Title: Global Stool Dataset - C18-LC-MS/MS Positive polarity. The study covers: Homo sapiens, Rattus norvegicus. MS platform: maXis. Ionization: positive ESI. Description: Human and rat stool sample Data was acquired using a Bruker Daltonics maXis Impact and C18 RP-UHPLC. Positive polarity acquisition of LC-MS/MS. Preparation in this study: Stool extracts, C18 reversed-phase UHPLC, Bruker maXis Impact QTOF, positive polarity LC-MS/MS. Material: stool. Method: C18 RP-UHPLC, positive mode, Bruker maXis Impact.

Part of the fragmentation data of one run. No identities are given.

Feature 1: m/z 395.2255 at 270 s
102.0671/151, 116.0685/77, 120.0808/122, 131.0672/100,
133.0851/999, 134.0888/85, 144.0753/350, 166.0851/100,
167.0824/86, 177.1114/539, 178.1143/77, 180.1022/133,
199.0932/98, 199.1790/170, 217.0994/100, 221.1374/176,
261.1289/79, 375.1981/122

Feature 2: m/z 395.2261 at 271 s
102.0692/205, 120.0807/394, 121.0665/171, 133.0852/999,
134.0901/249, 136.0764/187, 144.0745/233, 152.0675/181,
156.0809/165, 177.1117/788, 178.0824/194, 180.1013/281,
232.1284/181, 257.1226/192, 259.1153/235, 331.1722/196,
347.1649/204, 375.2029/200

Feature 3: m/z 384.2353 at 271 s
102.0663/642, 110.0702/298, 120.0799/280, 133.0846/999,
146.0947/352, 177.1093/318, 180.1008/471, 190.0859/411,
193.0975/467, 210.0901/363, 216.1214/302, 228.1036/465,
256.0956/347, 258.1372/501, 259.1320/778, 260.1275/368,
261.1283/261, 292.1866/266

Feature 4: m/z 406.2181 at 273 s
120.0785/438, 132.0808/416, 136.0764/274, 151.0757/239,
159.0915/465, 166.0852/662, 180.1011/392, 187.0860/450,
197.1281/228, 206.1190/604, 216.1145/385, 233.0658/299,
263.1745/304, 279.1332/749, 381.7009/271, 403.7110/378,
404.2111/252, 406.2182/999

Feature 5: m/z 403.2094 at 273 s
120.0804/617, 124.0770/485, 125.0739/271, 133.0844/293,
144.0798/244, 166.0868/764, 180.1022/345, 205.1105/273,
206.1178/999, 207.0549/281, 218.1009/216, 233.0718/618,
240.1123/268, 262.1241/312, 277.0956/347, 279.1344/811,
359.1802/233, 403.2099/807

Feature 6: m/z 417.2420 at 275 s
102.0679/96, 120.0796/107, 124.0764/85, 132.0805/84,
133.0864/590, 144.0788/196, 146.0921/83, 159.0934/203,
166.0879/99, 170.0610/102, 177.1126/602, 180.1030/999,
181.1053/81, 206.1177/200, 221.1374/112, 272.1766/95,
293.1491/145, 303.1708/199

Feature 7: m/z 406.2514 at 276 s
102.0670/249, 120.0809/344, 124.0804/403, 130.0890/240,
132.0795/165, 133.0863/999, 159.0951/286, 166.0860/221,
177.1135/168, 180.1053/181, 187.0884/167, 188.0722/126,
194.0263/436, 195.0354/140, 206.1174/339, 207.1195/217,
230.1268/180, 279.1354/343

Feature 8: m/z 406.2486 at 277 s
114.0549/142, 120.0799/244, 130.0627/167, 132.0813/128,
133.0857/320, 159.0915/161, 166.0863/549, 169.0977/142,
192.0993/207, 194.0264/291, 206.1168/986, 207.1186/166,
219.1137/197, 233.1266/161, 261.1241/230, 273.1166/128,
279.1331/999, 280.1369/216

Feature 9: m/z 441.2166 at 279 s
124.0756/253, 133.0843/470, 136.0754/315, 144.0780/465,
166.0841/361, 167.0385/801, 180.1018/999, 185.0492/805,
203.0588/749, 207.1135/813, 208.1182/279, 221.0706/625,
239.0806/283, 295.1239/364, 313.1351/715, 314.1610/580,
315.1654/715, 331.1445/867

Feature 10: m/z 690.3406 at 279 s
116.0718/58, 129.1018/74, 136.0762/82, 180.1038/69,
201.1247/47, 203.0869/63, 213.1238/999, 214.1261/140,
215.1374/63, 229.1546/128, 242.1543/46, 245.0969/78,
263.1379/54, 301.1231/68, 329.1170/55, 365.1455/55,
391.2049/56, 478.2171/47

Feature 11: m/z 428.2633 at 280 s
102.0676/434, 120.0793/165, 121.0659/119, 124.0798/209,
131.0854/96, 133.0867/999, 134.0924/106, 136.0750/109,
146.0917/155, 150.0918/348, 155.0976/105, 166.0871/108,
175.0971/98, 177.1118/239, 180.1009/140, 188.0709/158,
205.0977/93, 318.1895/93

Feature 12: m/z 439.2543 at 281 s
110.0691/298, 120.0821/335, 130.0654/245, 133.0860/999,
144.0770/483, 159.0923/286, 163.0419/238, 166.0891/430,
167.0398/245, 177.1127/485, 180.1028/480, 185.0489/663,
203.0581/640, 207.1131/789, 221.0686/494, 313.1316/342,
314.1616/690, 331.1440/345

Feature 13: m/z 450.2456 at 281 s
120.0823/249, 143.1197/83, 144.0800/124, 159.0900/109,
171.1115/79, 177.1110/83, 180.1038/272, 188.0711/213,
194.0252/90, 194.1173/133, 219.1503/124, 222.1130/353,
228.1048/134, 262.1285/104, 447.2375/163, 447.7371/152,
448.2369/89, 450.2462/999

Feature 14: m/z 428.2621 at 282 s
102.0664/949, 103.0554/408, 110.0710/515, 120.0815/494,
121.0866/364, 124.0762/601, 133.0858/999, 134.0947/696,
144.0800/414, 150.0924/671, 166.0866/740, 177.1129/728,
180.1005/656, 194.0807/389, 204.0648/366, 258.1067/353,
272.1278/416, 305.1219/738

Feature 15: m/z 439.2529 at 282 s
110.0703/577, 120.0798/587, 129.1011/449, 133.0863/855,
159.0920/591, 167.0377/459, 177.1124/999, 180.1014/820,
183.1496/484, 185.0464/663, 203.0599/752, 207.1141/412,
221.0668/564, 255.1478/538, 272.1737/459, 313.1328/795,
314.1623/968, 369.2208/433

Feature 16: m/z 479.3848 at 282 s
120.0802/374, 130.0847/76, 136.0747/224, 147.1158/75,
173.1288/170, 185.1663/79, 201.1230/84, 207.1109/88,
227.1784/72, 230.1583/89, 255.2061/77, 279.1658/74,
307.1312/94, 329.1038/74, 355.2624/312, 356.2694/168,
461.3751/78, 479.3855/999

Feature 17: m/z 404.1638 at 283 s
120.0802/131, 124.0738/90, 134.0959/78, 152.0155/118,
160.1124/109, 166.0856/257, 180.1030/94, 192.1033/94,
194.0263/999, 195.0278/141, 206.1160/210, 231.1115/99,
257.0783/83, 279.1343/144, 280.1330/84, 282.1320/137,
303.1718/94, 402.1747/90

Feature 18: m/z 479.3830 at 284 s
110.0691/203, 120.0802/470, 138.0322/500, 147.0378/254,
160.0457/366, 173.1257/242, 180.1006/315, 185.1657/185,
201.1206/271, 204.0697/191, 223.1060/193, 294.1046/214,
316.1501/185, 329.1074/200, 345.1762/183, 355.2608/253,
460.3392/454, 479.3832/999

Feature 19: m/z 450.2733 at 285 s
102.0665/397, 110.0716/180, 120.0797/636, 121.0828/164,
124.0787/413, 129.1019/191, 133.0854/999, 155.0795/210,
175.0456/164, 177.1100/602, 180.1012/201, 183.1487/158,
194.1180/166, 222.1128/358, 229.1525/569, 257.0793/210,
302.1495/166, 447.7341/160

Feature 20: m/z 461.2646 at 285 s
102.0678/184, 120.0809/147, 124.0770/200, 133.0856/999,
144.0762/357, 159.0901/137, 166.0867/182, 167.0370/198,
177.1110/749, 180.1011/213, 185.0468/268, 202.1103/134,
203.0579/224, 221.0689/150, 245.0901/137, 313.1309/184,
331.1411/243, 339.1306/145

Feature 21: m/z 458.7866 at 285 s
110.0731/145, 116.0703/140, 124.0794/208, 133.0853/999,
136.0758/126, 141.0981/107, 144.0750/173, 166.0871/163,
177.1111/509, 180.1005/267, 185.1636/173, 186.1632/115,
213.1586/104, 227.1742/118, 231.1689/110, 244.1352/107,
261.1300/148, 349.1795/111

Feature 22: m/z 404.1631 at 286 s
120.0801/211, 147.0743/202, 160.1323/201, 166.0861/216,
176.1083/195, 180.1016/393, 192.1007/282, 194.0267/999,
206.1170/225, 215.1384/194, 233.0262/896, 246.0803/213,
261.1221/223, 262.2100/189, 274.1400/422, 276.0682/213,
279.1347/424, 402.1825/250

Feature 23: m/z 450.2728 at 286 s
102.0667/131, 110.0695/162, 120.0806/390, 129.1017/149,
133.0849/330, 143.1178/220, 155.0832/150, 159.0914/203,
171.1133/159, 177.1122/120, 180.1002/212, 194.0259/999,
194.1160/110, 195.0284/113, 224.1062/117, 229.1532/132,
269.1295/141, 290.1266/130

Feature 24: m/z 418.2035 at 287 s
120.0805/335, 131.0836/239, 148.1112/231, 152.0693/233,
159.0889/306, 180.1016/439, 183.1154/442, 194.1226/230,
202.0840/270, 215.1376/228, 218.0783/235, 225.0500/247,
232.1254/231, 279.1717/407, 291.1232/241, 294.1361/252,
297.1839/999, 298.1915/369

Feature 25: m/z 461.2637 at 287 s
120.0795/372, 124.0749/185, 129.0999/152, 130.0869/147,
133.0840/359, 144.0769/163, 146.0938/149, 159.0910/162,
166.0845/147, 177.1117/337, 180.1013/203, 187.0842/212,
203.0552/180, 207.1118/999, 235.1064/309, 295.1227/151,
331.1417/331, 459.2503/173

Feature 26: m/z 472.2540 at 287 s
120.0787/260, 129.1001/202, 133.0843/257, 136.0773/187,
155.0859/188, 166.0836/164, 168.0753/406, 180.0990/467,
182.0918/386, 212.1011/165, 217.1383/157, 229.1549/194,
244.0938/164, 347.1712/536, 348.1601/172, 469.2524/270,
469.7528/176, 472.2553/999

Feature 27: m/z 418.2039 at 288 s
110.0612/326, 120.0790/597, 136.0735/347, 148.0750/289,
166.0845/999, 180.1007/367, 190.0928/273, 206.1115/315,
207.1071/381, 213.1239/295, 217.1024/282, 258.1102/295,
269.1231/282, 279.1701/446, 294.1395/645, 295.1398/422,
297.1830/639, 373.1948/343

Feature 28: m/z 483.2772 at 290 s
102.0647/288, 110.0710/278, 120.0799/311, 124.0785/139,
133.0854/999, 144.0751/325, 156.0776/310, 164.1082/144,
166.0915/208, 177.1120/634, 178.1187/146, 180.1031/339,
221.1357/168, 239.1392/136, 343.1674/174, 438.2955/163,
439.2998/158, 466.2885/156

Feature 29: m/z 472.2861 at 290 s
102.0659/433, 110.0715/180, 120.0797/442, 124.0791/622,
133.0855/999, 136.0739/259, 155.0999/211, 175.0873/215,
177.1099/342, 180.1005/345, 186.0870/188, 212.1051/266,
214.1061/215, 224.1745/205, 229.1575/302, 252.1705/327,
347.1671/282, 470.2939/175

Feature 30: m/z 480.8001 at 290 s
102.0681/313, 110.0716/363, 120.0807/588, 124.0782/315,
129.1010/342, 133.0843/999, 136.0747/514, 159.0899/284,
166.0871/304, 177.1104/967, 180.1004/337, 199.0923/272,
207.1118/262, 212.1049/258, 221.1346/320, 225.1573/335,
244.1631/306, 256.0970/294

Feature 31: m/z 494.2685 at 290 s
116.0675/105, 120.0795/298, 133.0847/140, 136.0735/104,
144.0768/159, 159.0883/125, 180.1034/137, 181.0521/130,
193.0863/109, 221.1354/135, 235.1062/100, 257.1224/97,
295.1392/138, 373.1967/102, 394.3109/110, 491.2603/217,
491.7660/209, 494.2670/999

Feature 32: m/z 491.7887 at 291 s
110.0695/496, 120.0805/861, 129.1029/550, 130.0859/673,
133.0856/772, 147.1137/424, 159.0917/466, 166.0881/513,
177.1095/999, 184.0737/500, 226.1190/456, 229.1181/431,
229.1564/705, 274.1599/437, 324.1495/441, 394.3059/444,
412.3228/979, 490.1982/419

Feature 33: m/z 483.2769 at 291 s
102.0693/493, 110.0687/675, 120.0805/675, 125.0846/361,
126.0523/396, 133.0845/999, 159.0916/452, 166.0899/929,
175.0776/456, 177.1115/726, 180.0983/958, 188.0677/382,
201.1221/371, 228.0994/522, 229.1580/357, 256.0992/890,
257.1349/365, 438.2920/349

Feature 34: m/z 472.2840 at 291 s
102.0657/206, 120.0805/135, 124.0787/106, 133.0849/198,
151.0106/129, 166.0852/300, 168.0748/387, 170.0903/121,
180.0999/265, 182.0924/683, 183.0959/145, 194.1172/134,
224.1744/141, 252.1694/176, 329.1593/124, 345.1747/133,
347.1684/999, 348.1723/227

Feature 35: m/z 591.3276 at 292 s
120.0804/709, 129.1013/298, 136.0748/472, 141.1034/349,
171.1483/276, 180.0995/460, 181.0483/284, 183.1456/290,
187.1076/239, 201.1190/283, 215.1385/629, 235.1073/249,
263.1034/999, 303.1672/251, 343.1598/238, 362.1706/269,
511.2602/221, 589.2211/235

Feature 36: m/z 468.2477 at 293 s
156.0753/37, 180.1005/54, 225.1374/31, 271.1424/65,
285.1587/269, 286.1599/70, 343.1640/277, 344.1728/999,
345.1765/204, 346.1782/38, 466.2914/33, 468.2481/96

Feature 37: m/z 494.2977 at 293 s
102.0668/501, 111.0722/296, 120.0799/508, 124.0785/451,
125.0795/219, 130.0835/209, 133.0853/999, 146.0948/468,
159.0919/431, 166.0863/214, 177.1115/474, 180.1007/509,
184.0717/437, 201.1264/262, 215.1402/237, 244.1598/210,
491.2609/232, 491.7779/212

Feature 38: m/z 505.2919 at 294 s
116.0728/180, 120.0806/174, 125.0955/166, 129.1002/168,
130.0853/247, 133.0852/999, 144.0759/409, 146.0916/156,
151.0787/157, 152.1077/204, 159.0931/255, 177.1107/876,
180.1022/630, 188.1020/159, 219.1192/232, 221.1379/202,
286.1327/173, 393.2032/164

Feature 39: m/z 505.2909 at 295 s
116.0715/260, 120.0813/245, 124.0802/416, 129.1023/295,
133.0856/999, 144.0788/372, 148.1157/245, 151.0733/360,
166.0860/329, 173.1257/265, 177.1087/582, 180.1023/672,
188.0713/271, 214.0652/267, 334.1681/240, 488.3352/255,
502.3131/467, 503.3162/459

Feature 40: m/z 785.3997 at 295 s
120.0805/143, 129.1015/161, 132.0834/714, 213.1223/419,
215.1341/128, 228.1313/111, 229.1534/133, 284.1359/182,
288.1375/507, 387.2051/999, 388.2072/263, 399.2004/101,
529.2927/106, 545.2873/268, 573.2847/741, 574.2853/254,
670.3384/100, 785.3987/273

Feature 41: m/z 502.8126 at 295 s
110.0710/455, 124.0767/493, 129.1004/453, 133.0853/624,
142.0838/614, 159.0947/443, 162.0921/435, 164.0710/569,
180.1010/979, 181.0998/433, 185.0934/387, 203.0689/523,
217.1580/400, 227.1749/999, 255.1681/906, 283.1548/430,
303.1664/473, 500.1704/480

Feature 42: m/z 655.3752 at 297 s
111.0431/279, 120.0798/301, 129.1024/272, 133.0844/999,
136.0756/405, 137.0585/396, 147.0438/292, 156.0736/283,
166.0869/346, 177.1115/546, 180.0994/500, 183.1489/301,
213.1225/553, 221.1357/318, 225.1185/331, 261.1277/296,
287.1439/392, 303.1682/276

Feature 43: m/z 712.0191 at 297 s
110.0691/350, 136.0749/340, 156.0731/682, 180.0994/436,
212.1012/968, 213.0961/836, 217.0811/317, 227.1731/301,
228.1298/296, 229.1535/300, 312.1621/513, 325.1818/494,
343.1641/370, 365.1824/320, 482.1949/999, 671.8186/390,
692.3320/830, 693.3303/334

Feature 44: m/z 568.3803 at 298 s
129.0673/83, 135.0424/77, 143.0846/87, 173.0585/125,
175.0725/52, 187.0735/104, 189.1261/61, 211.1078/68,
217.1205/420, 218.1210/95, 229.1203/347, 230.1219/72,
235.1300/111, 246.1470/440, 247.1490/75, 264.1571/999,
265.1605/149, 568.3804/175

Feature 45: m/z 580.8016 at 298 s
110.0700/100, 120.0790/190, 129.1014/141, 136.0746/114,
143.0788/123, 147.0440/101, 156.0752/127, 180.1020/248,
187.1049/398, 188.0706/98, 215.1371/999, 216.1424/249,
217.1332/173, 229.1506/107, 244.1295/131, 245.1256/218,
303.1690/143, 358.2096/194

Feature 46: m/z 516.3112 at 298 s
102.0640/529, 110.0689/555, 120.0803/762, 129.1023/732,
130.0644/444, 132.1015/424, 133.0843/999, 136.0732/407,
155.0976/480, 159.0877/540, 168.1025/461, 177.1101/510,
180.0999/758, 183.1473/506, 201.1194/449, 299.1360/456,
390.1958/473, 481.3049/493

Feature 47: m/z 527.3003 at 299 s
129.1016/428, 133.0854/999, 148.0719/436, 157.1294/579,
159.0904/442, 166.0855/569, 177.1121/456, 180.0989/900,
185.1652/384, 187.0722/386, 207.1057/382, 229.1488/888,
255.0649/327, 302.1450/432, 303.1638/432, 352.1421/325,
452.2656/329, 527.3010/362

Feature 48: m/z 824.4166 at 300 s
120.0799/872, 217.1180/853, 219.1489/196, 247.1431/243,
255.0639/202, 263.1015/510, 316.1834/377, 362.1702/352,
363.1711/174, 410.1683/999, 411.1738/249, 461.2373/246,
462.2467/221, 481.2405/492, 509.2392/858, 510.2419/232,
608.3072/557, 609.3021/261

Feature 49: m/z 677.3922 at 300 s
116.0689/367, 120.0778/295, 133.0858/999, 137.0578/285,
156.0771/251, 166.0851/469, 173.1273/268, 177.1093/431,
180.0990/409, 185.1611/290, 199.0956/295, 201.1185/446,
233.1569/279, 235.1079/378, 255.0618/320, 269.1534/276,
337.1164/264, 357.1781/370

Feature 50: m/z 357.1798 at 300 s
96.0439/671, 120.0799/999, 128.0479/310, 137.0629/345,
146.0592/868, 152.1413/484, 156.0993/273, 159.0896/267,
166.0865/384, 192.1013/371, 194.1524/306, 216.1416/250,
234.1465/252, 255.0659/283, 256.0666/349, 354.0424/285,
355.0441/599, 357.1824/749

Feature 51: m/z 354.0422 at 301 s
96.0427/51, 120.0800/127, 152.1449/52, 157.1013/55,
164.0703/133, 197.1266/66, 205.0555/54, 207.0917/55,
209.0691/59, 226.0482/51, 233.1151/55, 238.0966/58,
246.0883/55, 255.0587/95, 272.0682/86, 273.0783/130,
274.0861/102, 354.0418/999

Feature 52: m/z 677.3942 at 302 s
116.0748/427, 120.0776/505, 129.1029/443, 133.0863/999,
136.0773/470, 159.0896/408, 166.0845/436, 175.0950/393,
177.1113/672, 180.1004/377, 187.1049/420, 201.1231/396,
215.1383/389, 226.1172/353, 229.1199/370, 240.1318/389,
296.2080/396, 674.3558/489

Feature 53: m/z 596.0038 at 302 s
110.0712/232, 120.0797/615, 129.1032/243, 136.0754/999,
166.0858/327, 180.1016/559, 183.1491/292, 187.1063/582,
187.1438/339, 189.0856/305, 215.1393/269, 229.1544/976,
251.1463/209, 301.1275/305, 303.1677/293, 357.2468/305,
374.2166/201, 594.1647/225

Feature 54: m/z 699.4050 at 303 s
116.0698/233, 130.0657/203, 133.0873/999, 134.0864/219,
136.0780/429, 137.0613/204, 147.0433/187, 163.0396/205,
166.0814/195, 177.1148/228, 180.1016/295, 187.1067/227,
243.1245/244, 343.1628/246, 375.2010/233, 696.3705/196,
697.3666/214, 697.4066/215

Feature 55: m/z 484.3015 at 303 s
110.0712/379, 120.0805/154, 128.1074/224, 136.0751/118,
152.0693/99, 156.0757/473, 157.0779/97, 180.1017/263,
193.1208/252, 211.1322/239, 241.1894/135, 269.1891/110,
289.1540/112, 290.1114/113, 303.1982/105, 359.1653/124,
438.3003/105, 484.3013/999

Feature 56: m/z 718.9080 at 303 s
129.1042/272, 130.0821/260, 133.0855/999, 137.0590/317,
155.0679/349, 177.1109/454, 201.1204/267, 213.1239/610,
215.1384/282, 217.0794/284, 229.1519/504, 263.1416/306,
303.1712/290, 305.1529/279, 349.1785/272, 393.2079/328,
481.2625/451, 717.2648/305

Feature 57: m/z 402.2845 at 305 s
145.1021/156, 148.1107/227, 157.1010/194, 166.0866/207,
172.0717/197, 174.0739/172, 177.0631/153, 195.1136/164,
206.2130/160, 224.1098/171, 232.1351/214, 239.1772/199,
259.1234/203, 269.1315/160, 280.1168/206, 285.1865/197,
343.1610/165, 402.2840/999

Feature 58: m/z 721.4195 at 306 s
129.1049/285, 130.0632/229, 133.0854/999, 159.0923/279,
177.1116/535, 180.1015/229, 183.1144/358, 183.1461/248,
213.1224/945, 215.1376/476, 272.1733/312, 367.2199/213,
457.1699/246, 472.2041/324, 615.3451/344, 718.3844/319,
718.8739/268, 719.3860/395

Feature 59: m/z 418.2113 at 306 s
120.0816/73, 121.0898/51, 124.0751/51, 159.0910/51,
166.0870/70, 180.1010/132, 232.0984/58, 234.1156/55,
235.1186/78, 249.1374/75, 274.1095/56, 294.1359/999,
295.1408/215, 296.1395/51, 316.1502/51, 416.2605/55,
416.3049/99, 418.2090/101

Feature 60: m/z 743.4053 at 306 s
120.0824/153, 133.0839/411, 136.0761/138, 166.0881/146,
177.1118/197, 180.0992/165, 215.1387/152, 227.1035/180,
305.1579/154, 354.1259/135, 437.2399/139, 481.2621/159,
525.2885/146, 569.3112/150, 740.3998/399, 740.8895/328,
741.4078/168, 743.4036/999

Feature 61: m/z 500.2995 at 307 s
120.0792/26, 124.0773/22, 160.1128/21, 180.1011/40,
184.0720/25, 186.0875/53, 199.1464/24, 428.2578/23,
446.2671/77, 447.2685/29, 464.2798/141, 465.2830/60,
466.2993/23, 482.2900/355, 483.2922/144, 484.2990/48,
498.1861/23, 500.2995/999

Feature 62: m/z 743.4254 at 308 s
110.0722/304, 113.0570/276, 133.0857/999, 136.0761/273,
177.1112/648, 180.1010/513, 185.1614/230, 186.0725/224,
221.1299/290, 261.1569/245, 283.1758/253, 287.1441/279,
301.1595/247, 393.2072/230, 525.2886/241, 740.3874/541,
740.8987/225, 741.3915/230

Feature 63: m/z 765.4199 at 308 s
110.0726/94, 120.0814/96, 133.0838/171, 143.1163/134,
180.1028/148, 201.1241/106, 217.1097/90, 229.1532/166,
303.1711/166, 343.1686/88, 393.2093/126, 481.2599/125,
519.1978/375, 762.4049/223, 762.9122/161, 763.4150/98,
763.9154/130, 765.4153/999

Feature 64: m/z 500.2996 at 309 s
110.0705/22, 119.0856/20, 120.0806/37, 124.0748/26,
166.0882/18, 180.1019/19, 184.0727/17, 188.1050/27,
428.2563/49, 446.2665/95, 447.2712/24, 464.2792/167,
465.2836/55, 466.2887/21, 482.2893/347, 483.2934/131,
484.3021/29, 500.2997/999

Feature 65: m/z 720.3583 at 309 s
120.0792/80, 133.0821/67, 159.0948/59, 166.0860/60,
177.1158/70, 180.1019/91, 183.1499/59, 211.1409/60,
213.1213/188, 215.1411/54, 229.1537/82, 343.1646/86,
472.2073/999, 473.2110/295, 474.2156/73, 595.2788/90,
596.2839/79, 720.3594/430

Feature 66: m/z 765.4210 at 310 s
133.0855/662, 177.1096/323, 180.1013/159, 199.1085/152,
203.0708/155, 243.1207/166, 287.1474/178, 303.1720/244,
305.1518/165, 331.1696/165, 343.1645/152, 345.1643/151,
481.2587/167, 519.1932/480, 520.2026/149, 762.4083/244,
762.9031/206, 765.4169/999

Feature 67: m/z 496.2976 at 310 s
120.0813/136, 133.0814/104, 136.0751/112, 166.0875/220,
180.1020/306, 183.1111/106, 184.0716/999, 208.0910/111,
227.1031/111, 255.0933/102, 267.1253/106, 299.1394/109,
302.1369/108, 343.1679/98, 385.1812/138, 446.2707/200,
464.2781/194, 482.2887/238

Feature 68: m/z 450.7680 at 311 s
110.0701/166, 119.0859/104, 124.0752/212, 127.0849/178,
142.0865/276, 156.0771/207, 159.0892/246, 166.0857/189,
169.0993/109, 180.1017/533, 185.1652/127, 187.1076/999,
212.0740/148, 287.1374/125, 301.1526/188, 303.1688/141,
343.1679/106, 344.1718/247

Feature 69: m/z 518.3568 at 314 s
137.0696/58, 151.0876/46, 180.1005/59, 209.1325/49,
441.3079/65, 442.2952/142, 443.2985/48, 459.3196/121,
465.3057/92, 471.3205/68, 477.3299/52, 483.3210/267,
484.3186/122, 500.3424/51, 501.3312/999, 502.3341/297,
503.3374/64, 518.3568/656

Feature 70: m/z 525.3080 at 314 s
113.0595/202, 120.0807/453, 124.0774/213, 166.0867/271,
171.1098/182, 172.1145/184, 180.0975/325, 185.1628/222,
198.1330/194, 211.0765/163, 213.1219/196, 213.1592/204,
217.1360/214, 233.1636/706, 357.1819/240, 374.2072/360,
402.1995/999, 403.2055/270

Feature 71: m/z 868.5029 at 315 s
136.0723/18, 147.1211/17, 169.0959/17, 180.0986/21,
187.0850/19, 202.0829/17, 204.0974/18, 215.1410/26,
272.1681/17, 303.1694/36, 345.2089/18, 375.1395/17,
393.2125/18, 428.1957/17, 440.1751/17, 597.3647/17,
641.3552/23, 868.5031/999

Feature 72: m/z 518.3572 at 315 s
120.0793/76, 180.1024/330, 181.1023/98, 242.1206/83,
260.1299/97, 303.1676/121, 442.2929/147, 459.3190/135,
465.3107/201, 477.3330/105, 483.3210/332, 484.3202/114,
499.3171/79, 500.3482/85, 501.3316/999, 502.3318/442,
516.3378/107, 518.3571/952

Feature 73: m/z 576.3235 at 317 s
129.1018/186, 143.1171/999, 147.1120/149, 157.1329/351,
159.0785/127, 171.1128/208, 180.1018/138, 187.0717/263,
201.1241/266, 226.1186/194, 229.1171/656, 260.0870/152,
300.1551/539, 303.1648/127, 345.2130/390, 355.1601/152,
373.1733/135, 544.3414/172

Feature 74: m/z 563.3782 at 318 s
120.0803/70, 159.0925/38, 166.0877/53, 175.1186/65,
177.0892/39, 180.1010/65, 188.0689/54, 205.0943/49,
212.1508/48, 227.1367/39, 273.1337/39, 315.1679/57,
336.2375/53, 510.3317/46, 560.3962/41, 561.3337/48,
561.3891/46, 563.3775/999
